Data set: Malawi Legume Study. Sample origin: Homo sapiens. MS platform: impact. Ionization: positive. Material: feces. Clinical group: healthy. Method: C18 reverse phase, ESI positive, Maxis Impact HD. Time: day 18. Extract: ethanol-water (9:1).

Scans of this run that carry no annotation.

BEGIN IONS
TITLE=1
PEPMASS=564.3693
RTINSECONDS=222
564.3746 999
334.3132 143
352.3198 118
118.0858 89
546.3721 85
180.1023 71
371.3380 70
305.1881 67
171.0754 54
470.7411 54
561.3519 54
507.7005 52
562.3354 52
459.2173 51
369.7542 50
465.4230 50
500.2425 48
506.7569 48
84.0464 47
513.2983 45
127.0981 44
227.1812 44
287.0785 44
512.6014 44
378.4035 42
476.1723 42
177.0893 41
187.1541 41
END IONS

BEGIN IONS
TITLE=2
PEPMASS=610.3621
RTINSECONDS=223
610.3588 999
168.1036 253
607.2828 64
258.1573 62
485.2766 57
317.1526 55
469.2562 55
301.1533 54
283.1481 53
293.1801 50
468.2569 45
315.1078 44
374.9020 43
467.2578 43
486.2769 43
381.1350 42
150.0911 41
593.3166 40
303.1710 39
372.3384 38
563.6651 38
374.1720 37
375.1244 37
188.0740 36
227.1830 36
343.0844 36
182.0887 35
276.1861 35
END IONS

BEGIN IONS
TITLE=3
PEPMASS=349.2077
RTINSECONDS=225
224.1341 999
349.2109 442
196.0951 421
229.1978 254
197.0992 153
344.1649 118
347.1912 118
233.1321 107
136.0739 92
126.0967 90
159.1189 87
205.1175 87
285.0168 87
135.1173 84
217.0632 84
152.1143 81
331.2098 81
228.1006 78
313.0574 78
239.1742 75
276.2123 75
181.0921 72
222.1139 72
256.0481 72
278.6934 72
294.2198 72
304.2055 72
224.0644 69
END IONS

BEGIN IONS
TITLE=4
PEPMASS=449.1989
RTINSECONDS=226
430.3325 999
431.3334 300
428.3187 178
429.3193 152
128.0717 91
255.2118 62
133.0648 45
431.1833 33
END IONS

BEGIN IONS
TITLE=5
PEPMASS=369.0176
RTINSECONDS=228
126.0935 999
367.1693 981
237.0177 894
290.9822 876
189.1628 719
187.1167 701
120.9760 683
330.9265 666
367.2149 631
263.9474 614
200.9359 561
285.9522 561
327.9669 561
305.1458 508
161.0927 491
196.1232 491
338.7443 491
349.0959 473
201.9680 456
207.9584 456
258.8503 456
288.7065 456
349.9568 456
137.0623 438
169.0797 438
226.0408 438
339.7303 438
343.1673 438
END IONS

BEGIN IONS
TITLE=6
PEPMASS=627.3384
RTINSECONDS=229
624.0311 999
291.1771 297
593.3326 205
168.1047 171
623.0386 155
627.3466 152
293.1861 146
625.3512 143
625.0425 129
609.3226 127
344.1666 125
624.3823 120
150.0950 118
292.1776 115
560.0323 99
469.2563 97
594.3195 95
542.0212 94
540.0146 85
148.0774 83
229.1330 78
606.2953 76
421.0778 74
577.1013 74
625.5815 72
227.9960 71
355.9509 71
140.0659 67
END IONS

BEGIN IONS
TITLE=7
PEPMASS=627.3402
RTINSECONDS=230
624.0338 999
291.1717 292
625.0298 173
609.3324 170
593.3303 156
150.0942 154
623.0314 148
468.2439 135
625.3763 122
168.1009 98
542.0173 93
594.3324 92
269.9377 90
624.9791 71
291.9522 67
591.3169 67
248.9204 66
246.9282 64
416.9653 64
293.1560 61
257.0396 59
511.0002 59
152.1071 58
273.1681 58
149.8350 55
184.0983 55
185.9331 55
446.1922 55
END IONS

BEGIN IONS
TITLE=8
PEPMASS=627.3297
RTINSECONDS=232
624.0407 999
291.1716 240
625.0377 193
285.9475 171
273.1605 166
491.5745 161
609.3275 158
542.0123 155
593.3348 155
293.1974 147
610.3185 139
623.0248 139
622.0279 136
431.5124 131
212.9205 120
245.9329 120
466.2358 120
502.2606 117
292.0073 112
247.9371 109
246.9258 103
468.2445 103
122.0963 101
469.2567 101
591.3287 101
226.1611 98
519.1127 95
196.9712 93
END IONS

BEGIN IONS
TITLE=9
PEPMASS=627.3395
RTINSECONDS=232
624.0294 999
309.1826 312
593.3348 223
291.1697 164
625.0368 156
126.0916 130
292.1759 106
310.1872 99
184.0987 82
625.3616 82
275.1462 76
337.1747 76
502.2425 76
623.0349 72
594.3428 64
416.9617 63
292.1168 59
311.9453 57
353.0153 55
83.0880 53
239.1567 51
590.2134 51
609.3278 51
334.1158 50
444.9763 50
456.0378 48
563.1230 48
259.9478 47
END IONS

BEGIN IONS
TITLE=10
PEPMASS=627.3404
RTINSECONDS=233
624.0322 999
309.1823 381
126.0929 275
184.0960 241
291.1712 234
150.0946 183
625.0353 158
166.0863 145
310.1783 145
625.3636 122
293.1854 119
468.2422 112
593.3299 103
623.0388 90
299.1410 85
127.0959 82
497.0862 80
275.1784 78
148.0776 76
165.9567 76
291.1372 73
183.9555 69
273.1597 67
278.1971 67
519.0660 67
170.9978 66
461.6778 66
541.9969 64
END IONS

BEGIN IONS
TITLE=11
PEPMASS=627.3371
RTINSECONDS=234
624.0363 999
184.1006 397
291.1721 336
309.1805 281
166.0866 210
625.0319 171
140.0691 153
247.9346 150
344.1815 114
275.1803 110
150.0933 102
310.1844 102
479.9920 100
468.2498 98
511.2823 92
168.0987 90
353.9739 90
294.1859 85
542.0154 85
492.5694 83
623.0328 81
210.9283 73
303.1779 73
625.3279 73
126.0901 69
301.0208 69
271.9249 67
364.2064 67
END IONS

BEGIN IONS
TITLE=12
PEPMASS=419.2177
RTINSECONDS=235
419.2191 999
206.0440 428
126.0945 181
343.1701 147
281.0422 112
281.0900 109
332.9891 106
251.1590 103
273.9801 103
274.1771 103
306.8850 103
325.0984 103
386.6827 103
182.0489 100
231.1179 97
150.0636 94
350.9819 87
310.0410 84
385.7350 84
149.0091 81
294.0920 81
398.6843 78
399.2902 78
205.0736 75
247.1775 75
186.0814 72
326.2150 69
372.1949 69
END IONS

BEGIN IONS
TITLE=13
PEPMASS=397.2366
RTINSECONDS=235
226.1087 999
208.0993 819
166.0872 412
227.1101 231
138.0543 118
397.2358 89
184.1342 84
157.0224 78
277.1286 75
126.0911 68
226.0570 61
231.1526 55
209.1033 52
182.1093 50
128.1270 49
280.9945 49
356.9983 49
225.1547 48
242.0616 46
338.0168 45
300.0559 43
344.3956 43
167.9389 42
373.0197 42
165.0621 40
251.1237 40
273.1295 40
367.0651 40
END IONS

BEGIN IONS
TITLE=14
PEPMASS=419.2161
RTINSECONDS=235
419.2191 999
206.0427 350
331.2032 106
134.9445 85
223.0847 83
185.0443 76
375.1487 74
395.9677 74
174.1171 71
121.0967 69
248.0861 69
245.9436 67
362.9710 64
303.1194 60
319.1702 60
407.1999 60
201.0006 58
224.0214 58
242.0666 58
251.1870 58
213.0655 55
334.1835 55
368.9692 55
417.2916 55
191.0900 53
389.1974 53
124.0885 51
268.9997 51
END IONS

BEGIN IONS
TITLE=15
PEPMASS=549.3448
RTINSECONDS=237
549.3453 999
300.1842 624
299.1786 526
301.1850 200
424.2594 165
426.2796 145
227.1579 143
425.2603 135
547.3276 120
197.1113 71
417.0745 69
337.1039 68
226.1417 63
238.2238 62
416.1150 62
225.1402 59
256.2233 56
547.3645 56
239.1593 51
322.1269 51
438.9270 51
457.6906 51
295.9425 50
301.0798 50
528.0739 50
269.1309 48
272.1489 48
400.6693 48
END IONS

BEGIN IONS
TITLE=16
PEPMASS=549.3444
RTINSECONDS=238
549.3467 999
300.1837 564
299.1763 402
301.1854 125
425.2677 89
424.2664 61
285.1582 57
225.1470 44
227.1589 41
271.1446 40
299.1319 39
165.0781 37
426.2788 36
241.1759 35
226.1483 34
209.1060 33
211.1212 31
302.1854 28
406.2273 23
212.1301 22
136.0767 22
171.1172 21
491.1368 21
529.0476 20
164.0799 20
270.1386 19
240.1672 19
547.3061 19
END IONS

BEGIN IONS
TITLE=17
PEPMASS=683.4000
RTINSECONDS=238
512.2766 999
513.2789 225
683.4025 202
466.2375 159
495.8386 113
512.2235 102
591.3215 83
338.0926 79
642.4726 77
283.9088 72
149.0068 70
304.1798 70
308.9020 68
329.9885 68
623.0320 68
414.0110 66
539.7045 64
613.9946 64
166.0477 62
246.1632 62
501.3261 62
592.5911 62
411.2267 60
486.1142 60
511.1889 60
518.8188 60
680.3500 60
214.1192 57
END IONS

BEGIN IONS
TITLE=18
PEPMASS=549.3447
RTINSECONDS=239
549.3440 999
300.1836 467
299.1770 352
301.1895 139
425.2690 89
424.2626 69
271.1436 52
426.2698 49
272.1520 39
227.1555 37
118.0873 28
225.1401 26
241.1736 24
226.1462 23
256.1209 18
242.1698 18
286.1612 18
425.2303 17
299.1115 16
164.0728 16
197.1059 15
547.3425 15
285.1687 15
END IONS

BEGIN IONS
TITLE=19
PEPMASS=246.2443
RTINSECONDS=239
246.2458 999
228.2359 90
227.1806 74
135.0153 55
177.0521 44
242.9910 41
211.0319 39
169.0460 38
99.0436 36
121.1010 36
124.0905 36
122.1015 35
176.9955 29
188.8302 29
228.8910 29
173.0092 28
191.0212 28
202.0606 28
130.8466 25
244.2731 25
201.1657 23
END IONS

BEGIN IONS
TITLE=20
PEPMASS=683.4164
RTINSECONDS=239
512.2775 999
513.2760 443
514.2034 136
665.2773 136
622.0372 133
591.2616 123
149.0588 119
365.1318 119
450.0665 119
462.8683 119
430.0678 112
451.5218 112
491.9470 112
138.0658 106
304.9495 102
390.2177 102
623.0258 102
180.1029 99
242.1706 99
341.2322 99
369.1922 99
387.0114 99
448.9933 99
514.2988 99
226.1044 95
487.5479 95
585.9547 95
676.2900 95
END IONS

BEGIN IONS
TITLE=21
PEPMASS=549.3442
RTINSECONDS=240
549.3457 999
300.1850 520
299.1767 431
301.1907 114
425.2701 88
426.2721 81
424.2573 68
271.1449 50
225.1396 43
241.1686 30
227.1556 28
270.1411 24
302.1985 23
269.1376 21
198.1190 20
427.2740 16
END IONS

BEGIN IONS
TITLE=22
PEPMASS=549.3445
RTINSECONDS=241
549.3449 999
300.1846 608
299.1770 396
301.1889 244
426.2748 148
425.2628 107
424.2595 97
427.2802 58
285.1634 42
302.1902 28
546.3504 22
226.1469 22
271.1476 21
547.3284 21
287.1243 20
240.1669 20
241.1792 20
END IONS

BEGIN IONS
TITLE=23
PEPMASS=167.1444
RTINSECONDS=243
84.9591 999
167.1438 397
162.0070 359
143.9960 350
125.9862 301
102.9706 298
120.9770 98
147.0180 96
143.9362 90
84.0881 72
153.0204 58
150.0129 52
END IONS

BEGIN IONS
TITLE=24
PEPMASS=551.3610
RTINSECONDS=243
549.3420 999
551.3596 700
300.1839 559
426.2797 466
301.1937 449
299.1755 378
126.0968 125
424.2569 115
164.0749 103
506.2386 83
506.0310 78
428.2849 73
198.1136 71
287.1232 71
425.2755 71
388.0546 69
228.1572 62
286.1770 61
305.1371 61
222.2112 59
225.1140 59
269.0194 59
460.3406 59
240.1744 57
170.0788 56
225.1485 56
226.1144 56
358.0428 56
END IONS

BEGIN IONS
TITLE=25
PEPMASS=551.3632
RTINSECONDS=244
551.3600 999
301.1925 804
426.2791 750
300.1862 475
549.3401 340
299.1863 223
427.2872 182
549.3820 176
549.2932 140
166.0874 127
180.1017 127
225.1442 119
273.2833 112
548.3380 112
227.1536 109
261.9178 101
372.3359 99
491.0643 99
548.1995 96
297.1227 93
363.7041 93
251.1197 88
346.1393 88
531.3472 88
324.8933 86
333.1583 83
425.2561 83
447.7087 83
END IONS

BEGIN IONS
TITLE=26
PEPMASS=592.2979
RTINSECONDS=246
470.2661 999
345.1846 745
466.2377 501
422.2366 373
471.2722 336
512.3264 313
346.1817 310
423.2430 247
299.1399 244
300.1828 241
345.1537 201
272.1507 198
547.3215 188
225.1365 178
166.0846 175
500.7053 168
470.1981 162
589.3281 158
299.1776 142
212.1316 139
430.3208 139
149.1039 132
188.0993 132
576.5189 132
300.1508 129
513.3430 129
394.2071 122
255.1281 119
END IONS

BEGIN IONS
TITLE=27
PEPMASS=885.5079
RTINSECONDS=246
885.5090 999
760.4269 418
761.4380 175
343.1663 173
883.4999 137
177.0550 115
635.3496 115
770.5297 108
344.1824 97
287.1615 94
583.2571 90
116.0725 88
559.0632 88
687.3887 88
841.0577 88
881.3889 88
328.9230 83
773.3065 83
477.1764 81
240.1356 79
343.1247 79
368.4042 79
473.1275 79
595.3454 79
166.0857 76
459.4625 76
636.3431 76
187.0773 74
END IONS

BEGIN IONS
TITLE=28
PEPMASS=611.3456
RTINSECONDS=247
293.1854 999
611.3500 999
168.1039 683
150.0910 609
275.1753 440
468.2420 221
169.1039 188
609.3337 185
292.1783 147
290.9911 141
593.3289 138
294.1714 136
294.1967 125
534.1428 125
561.2807 125
305.1812 122
466.2317 122
337.1879 119
361.1820 119
593.5400 108
295.2036 100
118.0846 97
245.1356 97
589.6039 94
591.3226 94
261.0399 91
590.2936 91
422.0182 86
END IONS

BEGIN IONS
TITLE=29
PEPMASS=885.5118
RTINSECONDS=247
885.5042 999
760.4303 256
343.1666 215
635.3516 170
761.4261 146
510.2667 131
622.0081 105
344.1762 92
511.2625 86
361.9659 80
636.3435 77
416.4356 73
326.0549 71
602.3344 69
800.3273 69
617.3748 67
768.9295 67
497.2058 65
260.9696 62
509.2548 58
354.0487 56
452.0262 56
488.4954 56
762.4229 56
798.1266 56
863.7712 56
443.2596 54
789.1433 54
END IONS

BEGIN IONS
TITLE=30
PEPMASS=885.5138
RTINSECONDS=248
885.5153 999
343.1666 301
760.4258 293
635.3437 192
393.1801 99
510.2560 95
636.3443 84
361.2127 74
761.4239 70
883.4812 70
528.2540 68
591.3248 66
614.9081 66
349.0962 62
426.1907 62
509.2646 62
758.8278 62
290.1004 60
408.7025 60
229.0180 58
468.4876 58
515.2002 58
517.3259 56
794.8582 56
629.1536 54
750.8599 54
701.2196 52
763.7769 52
END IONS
